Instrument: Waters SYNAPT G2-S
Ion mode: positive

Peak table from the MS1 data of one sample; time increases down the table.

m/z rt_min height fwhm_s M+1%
486.232 4.71 1.2e3 48 -
237.076 4.71 1.2e3 20 -
157.102 4.71 6.2e2 45 -
196.912 4.71 5.5e2 148 -
153.069 4.71 5.3e2 36 -
185.133 4.71 4.1e2 32 -
317.103 4.71 3.3e2 15 -
342.183 4.71 3.2e2 56 -
229.084 4.71 3.1e2 28 -
457.203 4.79 2.0e3 25 -
191.144 4.79 2.0e3 15 -
125.097 4.79 1.6e3 41 -
236.938 4.79 1.5e3 133 -
201.886 4.79 3.1e2 45 -
123.045 4.79 2.7e2 61 -
325.056 4.79 2.5e2 51 -
237.111 4.85 8.5e2 32 -
144.993 4.85 5.1e2 153 -
156.891 4.85 4.9e2 106 -
101.940 4.85 4.9e2 76 -
221.161 4.85 4.7e2 60 -
179.107 4.85 4.3e2 45 -
247.892 4.85 4.0e2 36 -
288.920 4.85 4.0e2 56 -
188.937 4.85 3.6e2 73 -
287.918 4.85 3.4e2 64 -
261.129 4.85 2.2e2 33 -
191.940 4.91 2.1e3 84 -
392.128 4.91 2.1e3 12 -
167.917 4.91 1.7e3 84 -
268.096 4.91 9.6e2 20 -
266.915 4.91 4.5e2 64 -
279.865 4.91 4.4e2 73 -
173.930 4.91 3.7e2 40 -
208.944 4.99 2.3e3 88 -
126.972 4.99 1.9e3 108 -
112.956 4.99 1.8e3 186 -
370.222 4.99 1.4e3 32 -
181.933 4.99 1.0e3 141 -
286.921 4.99 9.6e2 116 -
467.186 4.99 7.5e2 69 -
137.061 4.99 7.3e2 36 -
453.167 4.99 5.9e2 28 -
246.895 4.99 4.6e2 77 -
309.081 4.99 3.9e2 40 -
283.087 5.04 2.4e3 23 -
298.050 5.04 2.2e3 23 -
289.103 5.04 2.0e3 16 -
180.102 5.04 1.8e3 16 -
195.065 5.04 1.4e3 16 -
141.959 5.04 1.1e3 125 -
222.111 5.04 6.9e2 16 -
227.884 5.04 4.8e2 109 -
263.089 5.04 3.1e2 20 -
271.206 5.12 2.4e3 21 -
192.949 5.12 1.6e3 148 -
253.196 5.12 1.4e3 16 -
534.237 5.12 1.1e3 20 -
277.144 5.12 8.0e2 12 -
214.919 5.12 4.5e2 48 -
220.112 5.12 3.6e2 73 -
299.088 5.12 2.5e2 33 -
237.147 5.12 2.5e2 23 -
429.172 5.18 2.4e3 16 -
149.024 5.18 1.5e3 36 -
142.967 5.18 1.2e3 182 -
269.911 5.18 8.9e2 96 -
191.071 5.18 6.4e2 41 -
247.888 5.18 5.1e2 20 -
177.957 5.18 4.5e2 45 -
214.917 5.18 4.1e2 105 -
150.915 5.18 3.5e2 84 -
245.894 5.26 2.5e3 84 -
363.104 5.26 2.3e3 16 -
151.923 5.26 1.7e3 96 -
218.928 5.26 1.6e3 92 -
158.962 5.26 1.2e3 101 -
309.937 5.26 8.6e2 81 -
209.940 5.26 7.0e2 101 -
193.917 5.26 4.9e2 100 -
213.923 5.26 4.6e2 64 -
112.968 5.26 4.2e2 48 -
185.928 5.26 4.0e2 48 -
357.841 5.26 3.3e2 25 -
299.128 5.32 2.0e3 20 -
423.127 5.32 1.8e3 12 -
297.167 5.32 1.8e3 28 -
250.900 5.32 1.3e3 108 -
133.065 5.32 1.3e3 20 -
117.935 5.32 1.3e3 191 -
445.108 5.32 8.0e2 33 -
311.129 5.32 3.7e2 32 -
156.042 5.32 3.1e2 28 -
203.107 5.37 2.1e3 15 -
254.024 5.37 1.6e3 23 -
130.967 5.37 1.5e3 195 -
239.059 5.37 1.0e3 36 -
153.022 5.37 8.7e2 25 -
210.035 5.37 7.8e2 25 -
274.113 5.37 6.1e2 28 -
